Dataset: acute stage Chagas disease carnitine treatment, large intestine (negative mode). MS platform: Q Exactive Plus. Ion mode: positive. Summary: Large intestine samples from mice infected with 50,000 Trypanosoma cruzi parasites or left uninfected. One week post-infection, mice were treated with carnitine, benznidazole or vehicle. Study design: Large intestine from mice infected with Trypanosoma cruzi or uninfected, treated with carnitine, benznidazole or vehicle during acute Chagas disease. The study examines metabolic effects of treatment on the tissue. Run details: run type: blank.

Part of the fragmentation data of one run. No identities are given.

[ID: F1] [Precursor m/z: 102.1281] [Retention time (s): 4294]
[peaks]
56.9654|100.0
61.0080|7.7
70.0131|46.8
79.0183|47.6
88.0236|7.8
102.1280|13.5

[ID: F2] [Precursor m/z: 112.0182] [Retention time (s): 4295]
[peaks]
56.9654|3.2
69.0453|7.9
70.0657|4.4
79.9970|9.5
88.0045|4.8
89.0023|100.0
94.0402|3.6
95.0243|22.7
98.0075|20.3
112.0182|5.4

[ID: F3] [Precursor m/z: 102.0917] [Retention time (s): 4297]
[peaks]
56.9654|100.0
61.0079|7.8
69.8777|4.6
69.8818|2.1
70.0131|45.8
79.0183|44.8
88.0232|7.4
102.0916|5.7

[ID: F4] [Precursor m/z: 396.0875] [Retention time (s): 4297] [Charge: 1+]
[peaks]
62.9824|19.8
104.0084|9.5
104.9925|39.1
132.9872|9.4
144.0390|7.5
172.0345|2.8
216.0238|32.4
286.0886|5.9
336.0655|100.0
396.0862|46.8

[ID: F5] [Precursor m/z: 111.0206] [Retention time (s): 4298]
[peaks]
56.9655|10.4
60.0451|7.0
70.0355|4.6
78.9994|14.5
79.0185|9.1
83.0607|3.2
88.0046|100.0
97.0098|19.1

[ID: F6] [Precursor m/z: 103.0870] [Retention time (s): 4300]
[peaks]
56.9655|81.6
58.9615|18.0
59.0610|100.0
60.0450|4.6
70.0131|10.5
71.0111|5.5
79.0184|24.7
80.0163|9.1
82.0227|5.3
100.0246|4.8

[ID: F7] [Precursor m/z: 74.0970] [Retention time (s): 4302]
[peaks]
56.0502|41.2
57.0342|15.5
57.0454|3.8
70.0655|1.0
74.0969|100.0

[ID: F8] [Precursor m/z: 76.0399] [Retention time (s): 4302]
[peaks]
58.0294|17.4
58.0658|100.0
59.0372|94.3
76.0398|97.1

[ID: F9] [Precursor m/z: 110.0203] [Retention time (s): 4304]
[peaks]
68.0500|2.0
69.0452|9.9
72.9375|3.6
77.9992|53.2
87.0044|100.0
90.9482|2.4
96.0093|4.2
99.0137|2.2
110.0204|3.1

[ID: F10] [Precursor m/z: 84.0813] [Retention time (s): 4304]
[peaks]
55.0550|1.7
56.0502|23.6
57.0536|1.3
67.0548|1.9
84.0812|100.0

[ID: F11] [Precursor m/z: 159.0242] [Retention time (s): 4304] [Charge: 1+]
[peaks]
56.9655|19.1
58.9611|53.0
76.9334|55.7
90.9769|43.5
97.9916|68.0
115.0471|14.7
116.0019|46.2
117.9596|100.0
134.0121|15.2
136.0082|19.4

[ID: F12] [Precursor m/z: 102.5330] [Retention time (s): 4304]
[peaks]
56.9655|100.0
59.0609|9.7
61.0079|10.1
70.0131|38.9
79.0184|31.9
88.0235|2.8

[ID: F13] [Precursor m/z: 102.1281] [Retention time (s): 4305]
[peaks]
56.9654|100.0
61.0079|7.6
70.0131|41.3
79.0183|44.5
88.0237|4.8
102.1279|10.4

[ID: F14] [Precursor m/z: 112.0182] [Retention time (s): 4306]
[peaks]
69.0453|7.9
70.0657|4.4
79.9970|13.6
84.0813|3.6
88.0047|5.7
89.0023|100.0
94.0403|3.8
95.0243|26.2
98.0075|21.6
112.0180|6.5

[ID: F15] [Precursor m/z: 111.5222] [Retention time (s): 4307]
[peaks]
56.9654|14.1
60.0450|6.8
68.0082|5.1
69.0452|6.8
78.9995|19.5
88.0046|100.0
89.0022|58.3
95.0242|18.1
97.0098|24.1
98.0077|10.1

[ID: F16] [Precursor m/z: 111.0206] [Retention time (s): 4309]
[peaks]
56.9654|8.2
60.0449|5.0
78.9993|14.3
79.0183|7.7
83.0607|4.2
88.0046|100.0
97.0097|19.9
98.9615|2.5

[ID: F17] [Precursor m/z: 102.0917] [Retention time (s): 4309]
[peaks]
56.9654|100.0
61.0080|7.0
70.0131|43.6
79.0183|42.1
88.0236|5.2
102.0915|4.0

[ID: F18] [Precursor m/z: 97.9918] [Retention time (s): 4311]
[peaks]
56.9654|100.0
70.0656|6.0

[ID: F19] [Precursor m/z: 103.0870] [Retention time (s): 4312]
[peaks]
56.9654|68.0
58.9614|13.4
59.0610|100.0
70.0131|13.9
71.0111|4.7
79.0182|17.8
80.0162|8.3
82.0227|4.4
88.0235|4.4
91.0277|6.2

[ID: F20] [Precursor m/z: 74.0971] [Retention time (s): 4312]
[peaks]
56.0502|42.4
57.0342|15.5
57.0453|3.7
57.0705|1.0
70.0655|0.9
74.0969|100.0

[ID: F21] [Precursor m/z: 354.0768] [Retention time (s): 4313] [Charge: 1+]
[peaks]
62.9823|14.1
104.0084|7.6
104.9925|23.0
132.9871|76.4
146.0186|10.8
216.0237|14.3
226.0679|8.0
244.0785|37.4
336.0667|22.0
354.0763|100.0

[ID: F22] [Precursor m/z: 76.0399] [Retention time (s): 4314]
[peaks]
58.0294|16.4
58.0658|100.0
59.0372|99.7
76.0398|98.7

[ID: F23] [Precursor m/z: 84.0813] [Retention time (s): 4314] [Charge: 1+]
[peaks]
55.0549|1.6
56.0501|24.2
57.0534|1.7
67.0548|1.8
82.0657|0.5
84.0812|100.0

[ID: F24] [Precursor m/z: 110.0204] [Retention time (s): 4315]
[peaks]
68.0500|2.6
69.0452|12.7
72.9375|3.3
77.9992|46.5
87.0044|100.0
90.9480|2.3
93.0451|2.5
96.0095|4.2
110.0203|3.8

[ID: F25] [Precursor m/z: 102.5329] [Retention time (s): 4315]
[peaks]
56.9655|100.0
58.0657|2.9
59.0610|3.8
61.0078|3.5
70.0130|34.3
74.0968|2.7
79.0183|39.6
88.0232|3.0

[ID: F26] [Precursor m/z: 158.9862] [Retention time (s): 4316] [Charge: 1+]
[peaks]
58.9611|60.0
76.9334|55.9
90.9770|50.6
97.9916|69.4
115.0469|19.7
116.0020|55.3
117.9596|100.0
117.9976|15.6
134.0124|18.2
136.0080|16.0

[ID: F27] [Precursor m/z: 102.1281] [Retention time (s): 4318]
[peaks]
56.9654|100.0
61.0079|8.6
70.0131|34.7
79.0183|47.4
88.0237|7.2
102.1280|10.5

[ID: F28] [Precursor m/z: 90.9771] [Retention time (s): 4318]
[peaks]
56.9654|13.5
65.0391|20.3
73.0845|100.0

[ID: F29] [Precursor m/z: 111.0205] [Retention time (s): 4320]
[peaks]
56.9654|8.8
60.0451|5.7
78.9993|15.6
79.0183|6.7
83.0608|3.3
88.0046|100.0
97.0098|22.7
111.0203|3.3

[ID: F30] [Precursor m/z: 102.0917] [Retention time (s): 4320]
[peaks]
56.9654|100.0
61.0078|6.5
70.0131|37.5
79.0183|40.1
88.0233|4.5
102.0916|3.9

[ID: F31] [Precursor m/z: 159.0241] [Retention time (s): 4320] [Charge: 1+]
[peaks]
56.9654|14.1
58.9611|53.7
76.9335|53.0
90.9770|49.9
97.9915|70.0
115.0469|14.8
116.0019|52.7
117.9596|100.0
134.0122|17.4
136.0079|14.6

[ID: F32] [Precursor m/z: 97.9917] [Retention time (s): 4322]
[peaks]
56.9654|100.0
70.0656|6.9

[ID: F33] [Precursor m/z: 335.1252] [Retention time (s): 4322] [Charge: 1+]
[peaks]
56.9654|8.2
64.9778|8.5
91.0548|7.6
103.9637|4.8
181.9102|4.5
190.8365|4.6
198.9121|4.8
266.8976|7.3
275.0955|5.1
335.1222|100.0

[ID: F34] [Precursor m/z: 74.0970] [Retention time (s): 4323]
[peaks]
56.0501|43.7
57.0341|17.5
57.0454|3.6
57.0705|1.0
70.0655|1.2
74.0969|100.0

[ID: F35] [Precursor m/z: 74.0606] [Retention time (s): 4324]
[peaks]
56.0501|75.9
57.0341|32.0
57.0454|7.6
57.0705|1.6
70.0655|1.9
74.0605|100.0

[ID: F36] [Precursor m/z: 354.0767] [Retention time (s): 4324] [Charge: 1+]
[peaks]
62.9824|15.4
104.0083|10.9
104.9924|23.6
132.9870|81.3
146.0188|7.9
216.0237|13.3
226.0689|7.3
244.0784|37.9
336.0657|20.3
354.0760|100.0

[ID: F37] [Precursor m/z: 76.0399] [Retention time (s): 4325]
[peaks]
56.0500|3.7
58.0294|14.9
58.0658|100.0
59.0372|92.0
76.0397|87.0

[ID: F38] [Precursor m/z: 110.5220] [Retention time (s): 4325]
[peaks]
56.9654|7.8
60.0450|5.0
69.0453|8.0
77.9992|22.4
78.9993|11.7
79.0183|6.9
83.0608|3.6
87.0044|39.6
88.0045|100.0
97.0098|19.4

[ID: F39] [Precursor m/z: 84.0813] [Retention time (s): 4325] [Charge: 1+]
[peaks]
55.0549|1.9
56.0501|23.2
57.0535|1.6
67.0547|1.8
82.0656|0.8
84.0811|100.0

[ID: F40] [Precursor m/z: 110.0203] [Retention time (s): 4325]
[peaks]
68.9939|2.1
69.0452|12.6
72.9376|3.2
77.9992|54.6
87.0044|100.0
90.9480|2.5
96.0093|4.2
99.0136|2.5
110.0201|3.9

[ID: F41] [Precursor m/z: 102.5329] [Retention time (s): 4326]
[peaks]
56.9654|100.0
59.0610|8.7
60.0814|2.8
61.0079|3.2
69.9690|6.8
69.9731|9.0
70.0130|26.5
74.0969|2.3
79.0183|38.4
88.0236|3.4

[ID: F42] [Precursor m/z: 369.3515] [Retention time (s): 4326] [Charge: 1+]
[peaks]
67.0547|22.9
81.0703|38.3
95.0858|47.6
105.0699|27.4
107.0855|21.5
109.1014|36.5
135.1164|22.3
147.1164|45.6
161.1324|39.8
369.3493|100.0

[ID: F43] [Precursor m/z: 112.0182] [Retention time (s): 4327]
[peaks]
56.9654|3.5
69.0452|7.5
70.0655|4.5
79.9970|11.4
88.0047|4.8
89.0023|100.0
94.0404|3.3
95.0243|22.8
98.0075|19.8
112.0182|6.3

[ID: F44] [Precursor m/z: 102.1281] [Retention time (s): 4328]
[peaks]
56.9654|100.0
61.0080|7.2
70.0131|38.0
79.0183|47.7
88.0235|9.3
102.1280|11.4

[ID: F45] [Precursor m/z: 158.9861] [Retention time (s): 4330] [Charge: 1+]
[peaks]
56.9654|13.8
58.9611|51.2
76.9333|60.4
90.9769|39.3
97.9915|69.3
115.0469|17.6
116.0019|48.3
117.9596|100.0
134.0123|17.9
136.0078|17.8

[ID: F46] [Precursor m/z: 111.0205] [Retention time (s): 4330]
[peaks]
56.9655|10.1
60.0450|6.7
70.0129|3.1
78.9993|11.7
79.0185|5.3
83.0607|3.8
88.0046|100.0
97.0098|21.0

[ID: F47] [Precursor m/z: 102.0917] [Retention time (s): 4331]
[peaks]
56.9655|100.0
61.0079|6.9
70.0131|40.7
79.0183|43.6
88.0234|5.7
102.0914|5.8

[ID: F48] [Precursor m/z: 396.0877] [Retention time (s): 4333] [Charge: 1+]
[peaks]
62.9824|17.5
70.9420|5.3
104.0082|10.9
104.9925|38.4
132.9870|14.0
144.0397|9.9
172.0338|6.2
216.0241|37.7
336.0656|100.0
396.0869|49.4

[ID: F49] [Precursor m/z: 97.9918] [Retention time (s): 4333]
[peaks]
56.9655|100.0
57.0453|4.0
69.9003|4.7
70.0658|6.3

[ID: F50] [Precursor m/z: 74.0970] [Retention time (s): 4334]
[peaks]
56.0502|38.9
57.0342|14.8
57.0454|3.4
57.0705|0.8
70.0656|1.0
74.0969|100.0

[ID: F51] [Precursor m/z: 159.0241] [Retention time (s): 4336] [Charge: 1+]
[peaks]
56.9654|17.8
58.9610|48.0
76.9333|52.6
90.9769|45.8
94.9437|15.8
97.9915|68.0
116.0019|50.7
117.9595|100.0
134.0124|16.1
136.0081|16.0

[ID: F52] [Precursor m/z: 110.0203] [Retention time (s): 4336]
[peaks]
69.0452|15.2
72.9375|3.7
77.9992|53.9
87.0043|100.0
90.9480|2.7
93.0451|2.1
96.0094|4.5
110.0202|3.9

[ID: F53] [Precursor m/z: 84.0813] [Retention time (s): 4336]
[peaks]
55.0549|2.0
56.0501|22.9
57.0535|2.1
67.0547|2.2
82.0655|0.7
84.0811|100.0

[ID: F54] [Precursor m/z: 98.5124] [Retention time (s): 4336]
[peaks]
55.0548|2.8
56.0502|9.5
56.9654|100.0
57.0454|8.9
58.0293|5.0
58.0658|4.2
70.0657|9.8
71.0610|5.1
81.0453|8.6
82.0655|8.6

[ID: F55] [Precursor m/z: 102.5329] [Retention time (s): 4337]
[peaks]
56.9654|100.0
59.0610|5.3
60.0813|3.0
61.0078|4.6
70.0131|30.1
74.0969|2.5
79.0183|38.1
88.0233|14.0
95.0537|2.0

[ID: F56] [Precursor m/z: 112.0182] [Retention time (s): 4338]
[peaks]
56.9655|4.1
69.0453|7.8
70.0656|4.8
79.9970|12.8
88.0046|7.0
89.0023|100.0
95.0242|23.9
95.0607|3.0
98.0075|21.4
112.0180|6.6

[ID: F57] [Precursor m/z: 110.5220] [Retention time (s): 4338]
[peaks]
56.9655|7.9
60.0451|5.6
69.0453|7.3
77.9992|24.6
78.9993|12.5
79.0183|7.5
83.0608|4.3
87.0044|40.4
88.0046|100.0
97.0098|20.8

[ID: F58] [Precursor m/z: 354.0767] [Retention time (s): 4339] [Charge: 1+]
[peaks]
62.9823|15.6
104.0083|8.4
104.9924|23.7
132.9871|98.3
146.0193|11.8
216.0239|14.3
226.0681|10.2
244.0786|44.3
336.0654|24.1
354.0760|100.0

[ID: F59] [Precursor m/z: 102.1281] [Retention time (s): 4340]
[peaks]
56.9655|100.0
61.0080|9.7
70.0131|43.8
79.0184|38.3
88.0234|6.6
102.1280|10.8

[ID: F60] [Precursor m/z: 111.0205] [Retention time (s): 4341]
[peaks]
56.9654|9.9
60.0450|6.1
78.9994|14.1
79.0184|7.5
83.0607|3.4
88.0046|100.0
97.0097|19.9

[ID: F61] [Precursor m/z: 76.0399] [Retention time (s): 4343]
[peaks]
56.0501|2.1
58.0294|11.4
58.0658|100.0
59.0372|85.8
76.0398|90.0

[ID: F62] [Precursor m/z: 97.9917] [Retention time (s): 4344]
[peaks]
56.0501|2.1
56.9654|100.0
57.0453|3.9
70.0656|3.4
81.0452|4.1

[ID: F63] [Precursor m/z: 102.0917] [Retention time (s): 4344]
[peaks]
56.9654|100.0
61.0079|9.2
70.0131|40.7
74.0968|3.3
79.0183|44.4
88.0235|8.8
102.0917|5.1

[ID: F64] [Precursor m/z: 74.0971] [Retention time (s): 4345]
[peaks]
56.0502|39.7
57.0342|16.3
57.0454|3.4
57.0706|1.0
70.0658|0.9
74.0969|100.0

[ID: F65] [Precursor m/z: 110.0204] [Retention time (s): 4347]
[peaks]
68.0500|2.6
68.9940|2.1
69.0453|13.4
72.9376|3.6
77.9992|56.2
87.0044|100.0
90.9480|2.8
93.0450|2.3
96.0096|3.7
110.0202|4.2

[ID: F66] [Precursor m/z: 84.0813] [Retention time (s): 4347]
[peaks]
55.0549|1.8
56.0502|23.4
57.0535|1.7
67.0548|2.0
82.0656|0.6
84.0812|100.0

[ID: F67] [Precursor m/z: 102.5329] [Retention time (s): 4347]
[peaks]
56.9655|100.0
59.0609|6.9
61.0077|2.3
70.0130|38.4
72.8974|2.0
74.0969|2.0
79.0184|51.0
88.0236|9.7

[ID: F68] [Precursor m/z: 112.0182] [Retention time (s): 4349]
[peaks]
56.9655|4.1
69.0452|8.7
70.0656|4.4
79.9971|9.4
88.0045|5.4
89.0023|100.0
94.0402|3.5
95.0242|25.0
98.0075|22.1
112.0180|6.7

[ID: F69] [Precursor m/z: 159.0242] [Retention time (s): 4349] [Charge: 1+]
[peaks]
58.9611|44.0
76.9285|14.9
76.9334|52.8
90.9770|38.0
97.9916|69.1
116.0020|48.8
117.9596|100.0
134.0123|14.6
135.9703|13.2
136.0080|14.9

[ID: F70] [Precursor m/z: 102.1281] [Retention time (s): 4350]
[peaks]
56.9655|100.0
61.0079|5.9
70.0131|41.9
79.0184|45.8
88.0236|9.6
102.1278|10.9

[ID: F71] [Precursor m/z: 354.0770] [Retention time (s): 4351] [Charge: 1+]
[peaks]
62.9824|14.3
104.0087|9.7
104.9926|23.7
132.9871|91.5
146.0188|10.2
216.0234|13.1
226.0686|9.1
244.0784|32.4
336.0648|24.1
354.0764|100.0

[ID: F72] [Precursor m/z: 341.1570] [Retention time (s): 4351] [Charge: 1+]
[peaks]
62.9822|2.1
64.9779|5.5
71.0726|2.4
195.0634|2.0
213.0735|10.9
237.1094|12.3
261.7924|1.4
273.1799|1.3
299.1109|3.7
341.1563|100.0

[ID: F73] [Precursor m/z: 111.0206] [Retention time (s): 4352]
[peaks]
56.9653|7.9
60.0451|6.5
78.9994|15.1
79.0184|7.2
88.0046|100.0
97.0098|22.5
111.0201|3.7

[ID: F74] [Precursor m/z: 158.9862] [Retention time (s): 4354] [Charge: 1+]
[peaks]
58.9611|47.8
76.9334|53.1
90.9770|45.8
94.9439|14.0
97.9916|64.8
115.0471|16.3
116.0020|45.6
117.9596|100.0
134.0123|15.0
136.0079|18.3

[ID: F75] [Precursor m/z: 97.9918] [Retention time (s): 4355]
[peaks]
56.0501|2.0
56.9654|100.0
57.0454|3.1
70.0657|7.1

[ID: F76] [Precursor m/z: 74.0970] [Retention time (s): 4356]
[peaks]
56.0502|42.1
57.0341|15.8
57.0453|3.7
57.0705|0.9
70.0657|0.9
74.0969|100.0

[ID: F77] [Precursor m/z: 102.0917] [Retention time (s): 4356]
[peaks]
56.9655|100.0
61.0080|7.1
70.0131|37.4
79.0183|44.9
88.0234|8.8
102.0914|6.3

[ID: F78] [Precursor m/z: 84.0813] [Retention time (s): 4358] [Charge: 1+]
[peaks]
55.0549|1.5
56.0502|22.8
57.0536|1.2
67.0548|1.8
69.9012|0.8
82.0657|0.5
84.0811|100.0

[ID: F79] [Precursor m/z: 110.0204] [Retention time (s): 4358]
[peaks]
69.0452|9.9
72.9375|4.3
77.9992|52.0
82.0655|2.1
87.0044|100.0
90.9481|3.5
93.0452|2.6
96.0096|3.0
110.0202|3.1

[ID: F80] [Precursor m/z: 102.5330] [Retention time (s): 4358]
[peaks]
56.9654|100.0
58.0656|2.3
59.0610|3.4
60.0811|2.2
61.0079|7.7
70.0131|33.5
72.0815|2.3
74.0970|3.0
79.0184|31.5
88.0235|8.1

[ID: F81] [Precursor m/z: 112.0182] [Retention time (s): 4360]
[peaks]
56.9655|4.7
69.0453|9.0
70.0656|4.0
79.9970|10.6
88.0046|5.8
89.0023|100.0
95.0243|23.2
95.0605|3.7
98.0075|19.0
112.0181|5.5

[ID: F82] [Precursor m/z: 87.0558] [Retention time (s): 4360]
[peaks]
59.0609|19.3
60.0451|3.2
69.0452|3.2
70.0657|46.3
87.0557|100.0

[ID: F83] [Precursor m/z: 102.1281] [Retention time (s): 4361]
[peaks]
56.9655|100.0
61.0079|7.1
70.0131|39.4
79.0183|46.5
88.0236|9.2
102.1280|11.4

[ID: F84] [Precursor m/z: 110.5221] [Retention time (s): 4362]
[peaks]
56.9655|10.1
60.0450|5.9
69.0453|8.3
77.9992|23.4
78.9994|13.5
79.0183|9.4
83.0608|4.6
87.0044|44.6
88.0046|100.0
97.0098|20.0

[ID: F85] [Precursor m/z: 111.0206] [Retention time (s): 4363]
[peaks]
56.9654|10.9
60.0449|4.4
78.9993|11.3
79.0185|5.8
83.0607|3.4
88.0046|100.0
97.0098|19.0

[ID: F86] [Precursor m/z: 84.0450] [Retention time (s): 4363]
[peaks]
55.0549|4.6
56.0502|66.4
57.0534|3.8
67.0547|5.2
69.0578|1.6
82.0656|2.2
84.0448|100.0

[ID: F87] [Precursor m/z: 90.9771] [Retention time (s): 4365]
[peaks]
65.0392|22.5
73.0845|100.0
76.0354|21.3

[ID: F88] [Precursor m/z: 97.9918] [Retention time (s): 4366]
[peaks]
56.9655|100.0
70.0657|7.2

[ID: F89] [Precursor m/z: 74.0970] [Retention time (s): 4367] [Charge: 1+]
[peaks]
56.0502|41.4
57.0342|16.9
57.0454|3.5
57.0705|0.8
70.0657|0.8
74.0969|100.0

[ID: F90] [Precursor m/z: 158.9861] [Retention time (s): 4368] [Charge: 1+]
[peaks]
56.9654|17.0
58.9611|57.0
76.9334|55.7
90.9769|37.9
97.9916|75.0
115.0470|16.3
116.0019|52.3
117.9595|100.0
134.0123|17.3
136.0079|20.5

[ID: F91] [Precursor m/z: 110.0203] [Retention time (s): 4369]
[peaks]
68.0500|2.1
68.9937|2.3
69.0452|10.4
72.9376|4.6
77.9992|51.5
87.0044|100.0
90.9481|2.8
96.0096|3.5
110.0201|5.3

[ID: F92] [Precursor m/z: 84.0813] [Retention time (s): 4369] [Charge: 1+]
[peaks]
55.0549|1.8
56.0502|23.3
57.0535|1.6
67.0548|2.0
69.0576|0.5
82.0655|0.7
84.0812|100.0

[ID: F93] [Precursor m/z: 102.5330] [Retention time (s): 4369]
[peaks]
56.9654|100.0
59.0610|8.8
61.0078|7.1
70.0130|40.3
71.8877|3.4
74.0969|2.7
79.0183|38.0

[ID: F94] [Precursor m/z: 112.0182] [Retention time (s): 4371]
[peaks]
56.9655|3.5
69.0453|8.8
70.0657|4.5
79.9971|10.5
84.0812|3.5
88.0045|6.0
89.0022|100.0
95.0242|24.6
98.0075|19.9
112.0179|5.7

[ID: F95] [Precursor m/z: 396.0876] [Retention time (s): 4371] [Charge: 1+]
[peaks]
62.9823|18.4
104.0081|13.5
104.9925|35.7
132.9870|11.5
144.0396|8.5
172.0343|5.3
198.0131|2.5
216.0240|32.7
336.0655|100.0
396.0864|46.7

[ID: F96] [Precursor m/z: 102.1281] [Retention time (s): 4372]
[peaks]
56.9654|100.0
61.0078|5.6
70.0131|41.7
79.0183|35.4
88.0236|5.6
102.1279|12.9

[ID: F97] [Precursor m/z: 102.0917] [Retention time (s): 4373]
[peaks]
56.9654|100.0
61.0078|5.7
70.0131|38.9
79.0183|44.1
88.0236|7.6
102.0914|4.7

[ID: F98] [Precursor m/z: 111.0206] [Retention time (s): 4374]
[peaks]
56.9654|6.6
60.0449|3.0
78.9993|14.4
79.0183|8.7
88.0046|100.0
97.0097|21.2

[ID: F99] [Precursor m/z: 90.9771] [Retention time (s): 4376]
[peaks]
65.0392|16.3
73.0845|100.0
86.9030|14.8

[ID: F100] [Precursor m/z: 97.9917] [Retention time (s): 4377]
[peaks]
56.9655|100.0
57.0453|3.1
70.0656|5.4
81.0451|3.2

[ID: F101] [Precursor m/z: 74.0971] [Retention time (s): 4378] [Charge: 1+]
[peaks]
56.0502|39.2
57.0342|16.0
57.0453|3.7
57.0705|1.2
70.0656|0.9
74.0969|100.0

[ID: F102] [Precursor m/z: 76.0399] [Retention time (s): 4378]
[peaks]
58.0294|13.0
58.0658|90.6
59.0372|100.0
76.0398|97.9

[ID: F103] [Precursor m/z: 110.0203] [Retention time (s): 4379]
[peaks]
69.0453|11.1
72.9376|3.6
77.9992|52.2
87.0044|100.0
90.9481|2.9
96.0096|4.2
110.0200|4.4

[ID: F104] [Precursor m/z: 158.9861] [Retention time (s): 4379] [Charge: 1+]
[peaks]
56.9654|19.3
58.9611|58.3
76.9334|57.9
90.9770|43.5
97.9916|71.8
115.0472|15.8
116.0020|48.7
117.9596|100.0
134.0125|16.8
136.0081|15.1

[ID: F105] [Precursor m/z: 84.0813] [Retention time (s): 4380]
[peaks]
55.0550|1.8
56.0502|22.3
57.0535|1.5
67.0548|1.7
69.9027|1.1
82.0656|0.6
84.0811|100.0

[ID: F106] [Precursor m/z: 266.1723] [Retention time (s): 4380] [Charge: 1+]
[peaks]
56.9654|16.2
58.9608|2.9
64.9779|3.0
72.0137|2.4
134.0316|3.2
136.0616|3.2
225.0441|2.7
243.0533|3.7
243.0897|5.9
266.1715|100.0

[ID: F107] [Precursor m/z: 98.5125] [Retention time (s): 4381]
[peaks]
56.0502|10.4
56.9655|100.0
57.0455|8.1
58.0295|4.6
58.0657|3.4
70.0657|8.3
71.0609|5.1
81.0452|6.6
82.0655|7.0

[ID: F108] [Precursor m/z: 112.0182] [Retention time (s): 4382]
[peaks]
56.9653|3.3
69.0452|8.7
70.0657|4.1
79.9971|14.9
88.0045|6.6
89.0023|100.0
94.0401|3.5
95.0243|24.5
98.0075|23.0
112.0184|6.3

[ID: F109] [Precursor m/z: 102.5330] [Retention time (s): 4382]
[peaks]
56.9655|100.0
58.0658|2.1
59.0069|2.1
59.0609|10.4
61.0078|9.3
70.0131|34.2
72.0815|2.2
79.0183|36.7
84.0811|2.3
88.0235|2.2

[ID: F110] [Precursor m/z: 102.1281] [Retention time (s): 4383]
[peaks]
56.9655|100.0
61.0079|7.3
70.0131|35.9
79.0183|43.4
88.0235|6.1
102.1279|10.2

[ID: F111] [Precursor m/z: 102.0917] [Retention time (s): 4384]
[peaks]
56.9655|100.0
60.0813|2.0
61.0079|9.3
70.0131|40.6
79.0184|46.7
88.0234|6.0
102.0916|5.0

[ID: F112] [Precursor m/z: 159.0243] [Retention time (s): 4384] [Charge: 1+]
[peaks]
56.9655|16.9
58.9611|50.9
76.9334|54.7
90.9770|43.5
97.9916|76.4
115.0469|18.4
116.0019|48.9
117.9596|100.0
134.0123|18.1
136.0083|18.6

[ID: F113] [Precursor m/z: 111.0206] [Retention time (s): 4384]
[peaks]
56.9654|7.3
60.0450|5.2
78.9994|12.7
79.0182|5.8
83.0607|2.8
88.0046|100.0
97.0098|18.7

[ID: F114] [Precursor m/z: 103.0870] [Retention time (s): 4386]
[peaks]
56.9655|62.4
58.9615|13.3
59.0610|100.0
60.0450|3.3
68.0119|3.4
70.0131|9.9
71.0110|4.7
79.0184|12.1
80.0162|7.4
85.0764|4.1

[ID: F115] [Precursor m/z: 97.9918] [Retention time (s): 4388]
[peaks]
56.0501|2.1
56.9655|100.0
57.0453|5.1
70.0656|6.5

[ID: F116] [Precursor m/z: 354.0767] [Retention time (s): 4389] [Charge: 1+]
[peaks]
62.9823|15.8
104.0082|10.7
104.9924|25.3
132.9871|83.7
146.0184|10.9
216.0241|13.6
226.0683|9.2
244.0789|43.9
336.0645|26.1
354.0759|100.0

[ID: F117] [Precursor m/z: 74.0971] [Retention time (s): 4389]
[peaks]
56.0502|42.6
57.0341|16.7
57.0454|3.7
57.0705|1.0
70.0655|1.0
74.0969|100.0

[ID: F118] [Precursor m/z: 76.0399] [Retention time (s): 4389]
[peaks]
58.0294|11.7
58.0658|100.0
59.0372|83.1
76.0398|91.9
